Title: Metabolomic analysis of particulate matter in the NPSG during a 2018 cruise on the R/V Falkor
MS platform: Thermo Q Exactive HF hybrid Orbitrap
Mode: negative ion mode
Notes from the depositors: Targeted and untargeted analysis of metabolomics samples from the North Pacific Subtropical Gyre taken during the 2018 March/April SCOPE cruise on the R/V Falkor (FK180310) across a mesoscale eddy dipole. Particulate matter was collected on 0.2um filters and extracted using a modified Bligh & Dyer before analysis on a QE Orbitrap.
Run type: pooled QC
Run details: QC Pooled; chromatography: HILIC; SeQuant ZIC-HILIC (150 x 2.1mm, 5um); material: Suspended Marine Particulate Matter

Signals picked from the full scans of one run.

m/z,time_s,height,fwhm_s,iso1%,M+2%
76.969,668,7.9e5,83,-,-
91.029,668,7.9e5,5,-,-
213.078,669,1.2e6,682,-,-
61.001,673,1.1e6,62,-,-
337.906,673,7.2e5,200,-,-
76.990,675,1.2e6,21,-,-
60.983,678,1.0e6,7,-,-
90.970,679,1.5e6,26,-,-
60.870,690,5.9e5,9,-,-
146.045,694,1.0e6,12,7,-
76.969,705,5.8e5,47,-,-
353.150,706,9.6e5,12,-,-
76.990,710,1.3e6,135,-,-
106.040,711,4.0e6,11,-,-
60.983,711,1.1e6,12,-,-
91.029,715,8.9e5,5,-,-
106.040,715,6.4e6,4,-,-
107.035,715,1.9e6,5,-,-
109.040,715,1.6e6,5,-,-
83.024,715,1.6e6,5,-,-
132.056,715,1.1e6,5,-,-
145.051,715,1.0e6,4,-,-
92.024,715,6.2e5,4,-,-
90.970,717,1.7e6,65,-,-
60.983,725,1.0e6,18,-,-
60.870,726,6.5e5,9,-,-
121.043,730,1.3e6,5,-,-
117.018,731,6.4e5,28,-,-
106.040,736,5.2e6,6,4,-
109.040,736,1.4e6,5,-,-
107.035,736,1.3e6,13,-,-
147.029,736,8.9e5,49,-,-
61.001,738,1.1e6,34,-,-
60.983,745,1.0e6,16,-,-
60.983,752,1.1e6,9,-,-
132.983,754,1.9e6,72,-,-
61.001,759,9.6e5,5,-,-
62.996,760,6.4e6,178,-,-
61.001,765,1.1e6,42,-,-
107.035,768,9.9e5,7,-,-
107.035,777,1.5e6,4,-,-
109.040,777,1.5e6,3,-,-
132.056,777,1.1e6,4,-,-
145.051,777,7.6e5,5,-,-
106.040,778,5.0e6,3,5,-
83.024,778,1.5e6,3,-,-
91.029,778,7.5e5,4,-,-
61.017,779,5.8e5,16,-,-
60.869,781,6.1e5,10,-,-
60.983,782,1.1e6,32,-,-
90.970,790,1.7e6,60,-,-
83.024,790,1.5e6,4,-,-
145.051,790,8.5e5,4,-,-
131.035,790,6.2e5,5,-,-
92.024,790,5.8e5,4,-,-
61.001,793,1.2e6,35,-,-
65.013,796,5.7e5,7,-,-
60.983,804,1.1e6,16,-,-
83.024,805,1.3e6,16,-,-
60.983,812,9.7e5,7,-,-
60.983,821,1.2e6,10,-,-
106.040,823,1.1e7,4,-,-
83.024,823,3.6e6,4,-,-
109.040,823,3.5e6,4,-,-
107.035,823,3.2e6,4,-,-
91.029,823,1.9e6,4,-,-
68.013,823,1.7e6,4,-,-
132.056,823,1.6e6,8,-,-
92.024,823,1.3e6,6,-,-
65.013,823,1.3e6,6,-,-
82.029,823,1.1e6,5,-,-
148.051,823,9.3e5,6,-,-
105.045,823,9.1e5,5,-,-
65.997,823,8.1e5,5,-,-
134.035,823,7.9e5,6,-,-
150.066,823,7.7e5,5,-,-
107.024,823,7.6e5,5,-,-
82.040,823,7.5e5,5,-,-
120.056,823,7.0e5,6,-,-
95.024,823,7.0e5,5,-,-
122.035,823,7.0e5,5,-,-
81.045,823,6.4e5,6,-,-
86.024,823,6.3e5,5,-,-
121.051,823,5.9e5,6,-,-
108.019,823,5.7e5,5,-,-
152.917,824,1.2e6,44,-,-
60.992,826,6.2e8,682,-,-
96.714,826,1.3e6,12,-,-
97.205,826,1.2e6,12,-,-
232.874,827,8.6e5,32,-,-
140.976,827,8.5e5,7,-,-
194.927,829,1.9e8,21,0,9
97.958,829,1.1e7,21,-,-
176.916,829,2.1e6,21,-,-
318.857,829,6.7e5,19,-,-
227.302,829,6.2e5,14,-,-
414.828,829,5.8e5,19,-,-
96.959,830,1.3e9,22,0,5
195.926,830,3.2e6,20,-,-
532.769,830,1.0e6,16,-,-
314.865,831,2.6e7,21,15,24
79.956,831,6.1e6,21,-,-
330.842,831,3.1e6,19,-,-
292.895,831,2.0e6,10,-,-
60.008,831,1.9e6,95,-,-
61.017,831,6.0e5,20,-,-
106.040,832,1.6e7,5,-,-
107.035,832,6.5e6,5,-,-
176.997,832,5.0e6,6,-,-
145.051,832,2.0e6,15,-,-
83.024,832,1.6e6,7,-,-
152.001,832,6.7e5,6,-,-
198.927,832,5.8e5,14,-,-
216.909,833,3.7e6,29,-,-
412.832,833,2.0e6,17,21,-
174.937,833,8.6e5,32,-,-
60.967,833,6.1e5,14,-,-
60.983,834,1.2e6,14,-,-
217.897,834,9.4e5,38,-,-
317.861,836,7.1e5,20,-,-
60.983,838,1.1e6,5,-,-
60.869,839,7.4e5,8,-,-
216.897,843,6.8e6,36,-,-
218.894,843,1.3e6,36,-,-
60.983,843,1.2e6,17,-,-
96.714,844,9.3e5,6,-,-
60.869,844,7.0e5,10,-,-
61.995,845,8.9e6,682,-,-
60.967,845,6.2e5,5,-,-
61.002,847,8.3e5,6,-,-
61.996,850,9.2e5,682,-,-
136.939,852,8.5e6,45,13,13
83.024,852,2.3e6,6,-,-
68.013,852,8.9e5,5,-,-
92.024,852,8.5e5,5,-,-
82.029,852,6.9e5,7,-,-
60.869,853,6.5e5,4,-,-
62.996,855,6.4e6,504,-,-
61.017,857,5.8e5,7,-,-
118.941,858,1.4e6,38,-,-
60.967,858,7.9e5,6,-,-
106.040,860,6.7e6,7,5,-
107.035,860,2.8e6,4,-,-
109.040,860,2.1e6,5,-,-
132.056,860,1.5e6,5,-,-
145.051,860,1.1e6,4,-,-
131.035,860,6.3e5,6,-,-
171.067,860,6.0e5,4,-,-
148.051,860,5.9e5,6,-,-
105.045,860,5.8e5,5,-,-
60.870,862,5.9e5,13,-,-
61.001,863,1.2e6,28,-,-
60.983,867,1.1e6,8,-,-
106.040,873,5.2e6,6,-,-
91.029,873,9.0e5,11,-,-
145.051,873,7.3e5,10,-,-
68.013,873,5.9e5,4,-,-
65.013,873,5.8e5,4,-,-
76.990,874,9.4e5,30,-,-
83.024,880,1.8e6,6,-,-
109.040,880,1.5e6,11,-,-
61.001,884,8.6e5,9,-,-
61.002,891,7.8e5,6,-,-
60.870,892,5.9e5,8,-,-
60.983,894,1.0e6,12,-,-
60.983,898,1.1e6,6,-,-
132.983,905,1.5e6,45,-,-
60.983,906,9.4e5,9,-,-
98.955,914,6.0e5,5,-,-
60.983,915,1.1e6,10,-,-
107.035,917,2.5e6,11,-,-
92.024,917,7.6e5,10,-,-
82.029,917,7.5e5,7,-,-
136.051,917,6.3e5,6,-,-
106.040,918,7.1e6,11,-,-
145.051,918,1.0e6,6,-,-
68.013,918,8.9e5,5,-,-
65.013,918,7.1e5,10,-,-
61.001,920,9.4e5,12,-,-
60.967,920,7.9e5,4,-,-
61.001,921,1.2e6,71,-,-
132.983,922,1.4e6,13,-,-
131.035,923,5.7e5,11,-,-
60.983,935,9.9e5,8,-,-
60.967,939,6.4e5,8,-,-
60.983,943,8.1e5,13,-,-
96.959,944,2.0e6,34,-,-
90.970,952,2.0e6,109,-,-
61.017,955,6.3e5,11,-,-
60.967,955,6.1e5,16,-,-
60.983,956,1.1e6,23,-,-
83.024,957,2.2e6,6,-,-
130.040,959,6.7e5,17,-,-
60.870,960,5.9e5,18,-,-
120.056,963,9.7e5,6,-,-
131.035,963,9.1e5,5,-,-
130.040,963,8.6e5,5,-,-
118.040,963,8.1e5,8,-,-
157.051,963,6.9e5,5,-,-
60.984,966,9.2e5,6,-,-
